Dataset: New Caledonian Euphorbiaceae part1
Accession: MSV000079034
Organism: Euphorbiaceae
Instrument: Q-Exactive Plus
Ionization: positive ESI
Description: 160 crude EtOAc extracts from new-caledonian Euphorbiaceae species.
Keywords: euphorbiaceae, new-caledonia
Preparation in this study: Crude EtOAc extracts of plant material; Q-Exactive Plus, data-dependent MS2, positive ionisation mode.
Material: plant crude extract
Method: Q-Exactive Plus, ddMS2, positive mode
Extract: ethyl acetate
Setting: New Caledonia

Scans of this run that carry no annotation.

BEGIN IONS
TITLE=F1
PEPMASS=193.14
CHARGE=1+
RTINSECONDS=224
72.0449 4
91.0545 1
100.0760 7
109.0651 1
119.0493 100
120.0525 16
193.1416 11
END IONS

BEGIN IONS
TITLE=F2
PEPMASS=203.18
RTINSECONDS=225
81.0704 32
95.0859 56
105.0701 74
107.0857 26
109.1014 38
119.0857 55
133.1012 58
147.1167 97
161.1323 35
203.1794 100
END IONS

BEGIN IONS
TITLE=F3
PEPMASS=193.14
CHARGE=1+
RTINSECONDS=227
72.0449 4
91.0544 2
100.0759 8
109.0652 2
119.0492 100
120.0524 16
193.1415 11
END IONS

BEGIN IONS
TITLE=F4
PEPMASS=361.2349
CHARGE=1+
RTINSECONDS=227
61.4780 1
64.1153 3
64.1189 10
183.0533 1
292.8483 1
361.2344 100
END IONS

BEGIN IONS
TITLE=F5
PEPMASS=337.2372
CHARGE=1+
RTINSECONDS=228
81.0703 31
95.0858 33
107.0857 36
109.1013 33
121.1010 43
133.1012 24
135.0803 100
135.1165 29
147.1165 32
337.2369 41
END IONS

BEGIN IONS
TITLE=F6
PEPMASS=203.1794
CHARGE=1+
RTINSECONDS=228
81.0703 27
95.0858 57
105.0700 34
107.0857 39
109.1013 37
119.0856 29
133.1010 40
147.1166 74
161.1322 29
203.1792 100
END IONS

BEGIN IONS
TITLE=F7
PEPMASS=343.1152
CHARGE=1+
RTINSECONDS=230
93.0699 9
105.0695 6
159.1169 9
229.0470 87
343.1146 100
END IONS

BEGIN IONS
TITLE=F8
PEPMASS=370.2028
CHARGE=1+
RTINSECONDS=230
58.0658 32
72.0813 2
106.0653 100
107.0688 3
119.0604 2
147.0914 2
195.0920 2
265.1449 2
313.1436 3
370.2023 12
END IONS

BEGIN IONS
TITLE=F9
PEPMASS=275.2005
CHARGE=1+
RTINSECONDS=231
81.0703 41
91.0545 51
95.0857 30
105.0701 78
107.0857 31
119.0855 75
133.1011 100
147.1167 74
207.0649 46
275.2000 81
END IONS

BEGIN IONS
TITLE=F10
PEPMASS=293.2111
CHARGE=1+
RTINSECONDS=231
67.0548 53
81.0702 62
93.0704 46
95.0495 100
95.0856 50
107.0858 70
119.0855 56
149.0960 49
275.2003 49
293.2104 71
END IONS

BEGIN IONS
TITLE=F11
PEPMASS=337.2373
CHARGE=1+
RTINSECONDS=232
81.0703 21
95.0858 33
107.0857 39
109.1012 19
121.1011 35
135.0803 100
135.1166 26
147.1166 35
149.0960 24
337.2377 33
END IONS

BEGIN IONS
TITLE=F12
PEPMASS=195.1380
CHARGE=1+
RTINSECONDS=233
67.0547 42
79.0547 34
81.0340 55
81.0703 100
93.0702 80
95.0858 55
107.0856 41
133.1010 37
135.1167 65
195.1373 35
END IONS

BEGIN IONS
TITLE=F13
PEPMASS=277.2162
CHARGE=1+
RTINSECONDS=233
55.0549 40
67.0548 58
79.0547 50
81.0704 55
93.0702 100
95.0858 60
107.0857 70
111.0805 58
121.1011 76
135.1167 64
END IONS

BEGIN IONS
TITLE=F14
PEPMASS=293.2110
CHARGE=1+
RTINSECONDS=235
69.0703 57
81.0702 95
93.0701 67
95.0493 100
95.0858 83
107.0857 85
119.0857 53
121.1009 60
151.1112 60
293.2102 70
END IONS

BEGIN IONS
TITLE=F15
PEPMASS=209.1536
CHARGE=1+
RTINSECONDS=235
57.0705 13
99.0807 34
107.0858 9
125.0595 12
125.0960 9
149.0959 100
151.1114 11
153.0908 11
203.9382 24
209.1532 49
END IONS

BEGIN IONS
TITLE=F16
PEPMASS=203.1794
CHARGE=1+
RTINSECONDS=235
81.0702 28
95.0857 51
105.0700 39
107.0857 35
109.1013 41
119.0855 50
133.1010 39
147.1166 68
161.1324 27
203.1791 100
END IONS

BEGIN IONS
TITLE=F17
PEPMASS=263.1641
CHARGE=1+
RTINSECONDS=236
67.0548 9
69.0704 7
81.0703 9
93.0703 7
95.0858 7
107.0858 7
123.0441 100
133.1011 14
147.0802 10
161.0957 8
END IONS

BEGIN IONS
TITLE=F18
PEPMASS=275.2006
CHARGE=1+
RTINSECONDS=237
81.0702 45
91.0545 45
93.0702 38
95.0859 32
105.0700 79
107.0856 30
119.0856 71
133.1010 100
147.1166 70
275.2001 82
END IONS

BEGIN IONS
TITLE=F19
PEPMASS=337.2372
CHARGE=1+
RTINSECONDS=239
69.0705 51
81.0703 52
85.0651 50
95.0858 51
107.0857 62
109.1013 63
119.0857 46
121.1012 53
123.1169 100
337.2374 54
END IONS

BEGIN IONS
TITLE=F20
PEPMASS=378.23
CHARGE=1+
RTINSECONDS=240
107.0857 2
153.0524 3
229.1558 2
231.1353 100
232.1387 27
287.1613 6
289.1767 3
317.1714 2
359.2176 3
378.2325 19
END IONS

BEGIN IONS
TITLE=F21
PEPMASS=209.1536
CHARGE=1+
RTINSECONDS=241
99.0807 34
107.0857 7
125.0598 12
125.0961 11
149.0959 100
150.0994 7
151.1115 12
153.0908 14
203.9382 6
209.1533 44
END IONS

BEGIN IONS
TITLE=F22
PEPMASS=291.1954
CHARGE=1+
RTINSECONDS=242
79.0546 37
81.0703 60
105.0701 39
107.0859 41
109.0651 56
119.0856 67
131.0854 50
135.0804 100
145.1012 50
147.0802 52
END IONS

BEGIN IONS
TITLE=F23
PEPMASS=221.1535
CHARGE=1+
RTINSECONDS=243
93.0702 9
95.0858 11
109.1010 9
119.0855 30
133.1011 21
147.1166 16
174.9849 8
175.1479 100
176.1511 10
221.1540 9
END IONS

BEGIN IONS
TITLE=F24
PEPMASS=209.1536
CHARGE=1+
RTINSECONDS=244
69.0705 7
99.0807 30
107.0857 8
125.0597 11
125.0962 10
149.0959 100
151.1115 13
153.0908 12
203.9380 14
209.1533 44
END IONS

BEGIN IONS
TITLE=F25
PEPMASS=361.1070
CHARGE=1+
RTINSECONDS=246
145.0646 30
173.0595 87
174.0630 6
227.0700 8
315.1014 10
325.0849 5
343.0960 100
344.0996 13
346.0830 6
361.1066 6
END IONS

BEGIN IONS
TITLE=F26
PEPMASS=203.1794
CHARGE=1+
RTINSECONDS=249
81.0703 19
95.0859 54
105.0701 18
107.0858 29
109.1014 37
119.0857 16
121.1013 22
133.1012 20
147.1167 45
203.1793 100
END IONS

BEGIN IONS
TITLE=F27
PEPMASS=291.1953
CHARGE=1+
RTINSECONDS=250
79.0546 47
81.0703 100
95.0858 68
105.0701 46
107.0858 53
119.0857 94
131.0856 52
135.0804 50
145.1013 58
147.0804 62
END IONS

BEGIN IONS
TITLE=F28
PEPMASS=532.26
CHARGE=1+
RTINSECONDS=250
104.1076 7
123.8507 4
184.0737 8
352.7529 4
435.7234 4
478.2051 5
503.2611 16
504.2647 8
532.2595 100
END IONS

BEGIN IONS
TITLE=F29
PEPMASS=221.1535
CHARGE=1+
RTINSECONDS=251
79.0548 35
81.0703 70
93.0701 97
95.0495 40
95.0858 50
105.0699 35
107.0857 100
161.1322 51
203.1792 34
221.1533 68
END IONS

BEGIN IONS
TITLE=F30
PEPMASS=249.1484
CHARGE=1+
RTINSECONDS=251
64.0645 14
95.0859 16
113.0234 31
121.1013 26
123.1169 15
147.1167 26
179.0700 33
189.1276 14
207.1376 76
249.1481 100
END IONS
